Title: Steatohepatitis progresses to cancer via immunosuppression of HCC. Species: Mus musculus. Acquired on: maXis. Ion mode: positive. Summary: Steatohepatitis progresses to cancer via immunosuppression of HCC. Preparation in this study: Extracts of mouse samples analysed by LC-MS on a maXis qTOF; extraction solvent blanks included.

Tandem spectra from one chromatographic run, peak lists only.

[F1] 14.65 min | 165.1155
<165.113, 100>;
<148.088, 44>;
<124.090, 12>;
<123.078, 8>;
<83.058, 6>;
<149.072, 5>;
<125.091, 5>;
<135.090, 5>;
<139.091, 5>;
<121.077, 4>;
<124.108, 4>;
<149.108, 3>

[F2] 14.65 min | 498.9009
<226.953, 100>;
<158.968, 28>;
<362.927, 19>;
<294.942, 8>;
<496.569, 6>;
<90.970, 5>;
<364.928, 5>;
<495.567, 5>;
<399.232, 5>;
<430.919, 4>;
<187.082, 4>;
<123.117, 4>;
<413.125, 4>;
<320.864, 4>;
<433.067, 4>;
<461.227, 4>;
<267.114, 3>;
<285.072, 3>;
<381.813, 3>;
<167.043, 3>;
<386.924, 3>;
<228.961, 3>;
<306.883, 3>;
<298.020, 2>;
<300.969, 2>;
<313.181, 2>;
<430.841, 2>;
<496.368, 2>;
<202.882, 2>;
<465.200, 2>;
<266.176, 2>;
<184.891, 2>;
<193.927, 2>;
<258.811, 2>;
<440.845, 2>;
<163.002, 2>

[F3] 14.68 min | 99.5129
<97.010, 100>;
<88.004, 21>;
<98.006, 20>;
<74.937, 13>;
<97.087, 5>

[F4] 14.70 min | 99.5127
<97.010, 100>;
<88.005, 32>;
<87.004, 28>;
<96.011, 26>;
<98.008, 19>;
<78.004, 6>;
<76.932, 4>;
<96.980, 4>;
<92.948, 4>;
<87.095, 3>;
<78.998, 3>;
<89.001, 3>;
<94.944, 3>

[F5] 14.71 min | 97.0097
<87.002, 100>;
<97.009, 48>;
<94.010, 37>

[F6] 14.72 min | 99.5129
<97.010, 100>;
<96.010, 83>;
<87.004, 55>;
<88.004, 30>;
<98.008, 19>;
<78.999, 12>;
<90.948, 8>;
<88.022, 5>;
<79.016, 5>;
<88.953, 4>;
<92.945, 3>

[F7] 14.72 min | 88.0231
<86.006, 100>;
<78.000, 54>

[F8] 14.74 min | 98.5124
<96.009, 100>;
<87.005, 73>;
<97.009, 51>;
<88.005, 20>;
<95.013, 12>;
<86.006, 8>;
<87.106, 7>;
<88.022, 7>;
<79.017, 7>

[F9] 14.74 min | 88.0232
<77.999, 100>;
<86.004, 63>;
<77.000, 25>

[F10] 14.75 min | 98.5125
<96.009, 100>;
<87.003, 81>;
<97.011, 70>;
<88.004, 33>;
<95.953, 14>;
<95.010, 14>;
<78.001, 14>;
<90.948, 13>;
<86.007, 12>;
<83.993, 11>;
<88.023, 10>;
<86.975, 6>;
<87.963, 6>;
<96.134, 4>

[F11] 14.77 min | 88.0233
<77.000, 100>;
<84.502, 80>

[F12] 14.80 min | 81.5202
<79.018, 100>;
<76.515, 63>;
<77.015, 9>;
<79.520, 8>

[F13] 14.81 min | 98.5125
<96.010, 100>;
<87.004, 74>;
<95.012, 19>;
<97.009, 14>;
<77.997, 8>;
<86.966, 6>;
<96.134, 6>;
<89.000, 4>;
<94.126, 2>

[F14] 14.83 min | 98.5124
<96.009, 100>;
<87.004, 83>;
<77.998, 29>;
<86.006, 12>;
<89.011, 10>;
<97.008, 10>;
<90.006, 9>;
<90.947, 7>;
<82.995, 6>;
<95.014, 5>;
<95.031, 5>;
<95.977, 4>;
<94.948, 4>;
<95.002, 3>

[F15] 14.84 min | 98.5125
<87.004, 100>;
<96.010, 96>;
<95.013, 16>;
<77.999, 13>;
<95.029, 6>;
<90.946, 6>;
<86.007, 5>;
<88.954, 3>;
<78.998, 3>;
<97.012, 2>

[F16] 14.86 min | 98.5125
<87.004, 100>;
<96.010, 96>;
<77.999, 17>;
<95.010, 9>;
<90.947, 5>;
<88.005, 5>;
<86.005, 5>;
<88.952, 3>;
<95.910, 2>;
<88.022, 2>

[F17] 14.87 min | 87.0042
<77.004, 100>;
<84.014, 100>;
<75.008, 74>

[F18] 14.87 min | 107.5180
<93.021, 100>;
<86.007, 56>;
<95.011, 34>;
<84.016, 30>;
<77.000, 14>;
<75.010, 8>;
<104.016, 8>;
<99.008, 8>;
<87.004, 6>;
<87.022, 6>;
<88.951, 5>

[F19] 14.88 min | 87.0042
<84.013, 100>;
<75.019, 93>;
<76.996, 82>;
<78.016, 77>;
<87.000, 43>

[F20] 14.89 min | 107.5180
<93.021, 100>;
<86.007, 26>;
<87.004, 18>;
<95.012, 17>;
<75.006, 15>;
<84.015, 15>;
<104.017, 9>;
<104.037, 9>;
<98.952, 8>;
<96.027, 8>;
<96.001, 7>;
<90.108, 7>;
<90.892, 6>;
<100.991, 5>;
<97.953, 4>;
<97.972, 4>;
<102.025, 4>;
<90.020, 3>

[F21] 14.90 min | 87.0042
<84.015, 100>;
<87.005, 25>;
<75.009, 24>;
<82.978, 18>

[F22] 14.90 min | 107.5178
<86.006, 100>;
<93.019, 88>;
<84.013, 54>;
<105.014, 49>;
<95.012, 28>;
<87.005, 27>;
<97.951, 21>;
<98.016, 18>;
<94.862, 17>;
<85.015, 16>;
<102.026, 12>;
<90.948, 6>

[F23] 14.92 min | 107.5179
<93.021, 100>;
<95.010, 27>;
<86.006, 25>;
<88.950, 18>;
<84.013, 11>;
<77.000, 10>;
<105.021, 8>;
<86.973, 6>;
<95.999, 6>

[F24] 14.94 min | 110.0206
<87.004, 100>;
<96.010, 81>;
<99.013, 42>;
<98.014, 12>;
<95.013, 8>;
<77.998, 8>;
<110.020, 7>;
<86.007, 6>;
<108.018, 5>;
<105.014, 4>;
<90.947, 4>;
<99.947, 3>;
<97.012, 2>;
<100.013, 2>;
<95.986, 2>;
<106.018, 1>;
<82.997, 1>;
<90.008, 1>

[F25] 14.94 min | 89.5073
<87.004, 100>;
<77.998, 6>;
<86.008, 5>

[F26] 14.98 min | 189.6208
<164.987, 100>;
<188.003, 47>;
<90.947, 28>;
<155.978, 25>;
<157.992, 24>;
<154.074, 19>;
<83.086, 19>;
<132.982, 16>;
<150.938, 16>;
<113.966, 16>;
<116.962, 14>;
<150.974, 14>;
<145.971, 13>;
<100.940, 12>;
<123.966, 12>;
<114.970, 11>;
<148.991, 11>;
<177.994, 11>;
<117.977, 11>;
<122.032, 10>;
<161.013, 10>;
<124.979, 10>;
<129.984, 10>;
<98.955, 9>;
<107.947, 9>;
<165.955, 9>;
<167.976, 9>;
<178.966, 9>;
<172.980, 9>;
<166.984, 9>;
<180.984, 9>;
<146.976, 8>;
<120.963, 8>;
<150.017, 8>;
<169.992, 8>;
<163.943, 7>

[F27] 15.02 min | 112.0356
<87.004, 100>;
<96.010, 53>;
<99.949, 32>;
<90.947, 23>;
<97.011, 22>;
<106.017, 13>;
<100.945, 6>;
<77.999, 6>;
<88.003, 6>;
<99.017, 5>;
<108.959, 4>;
<109.943, 3>;
<107.017, 2>;
<98.007, 2>;
<81.937, 2>;
<105.015, 2>;
<100.015, 1>;
<92.966, 1>;
<89.962, 1>
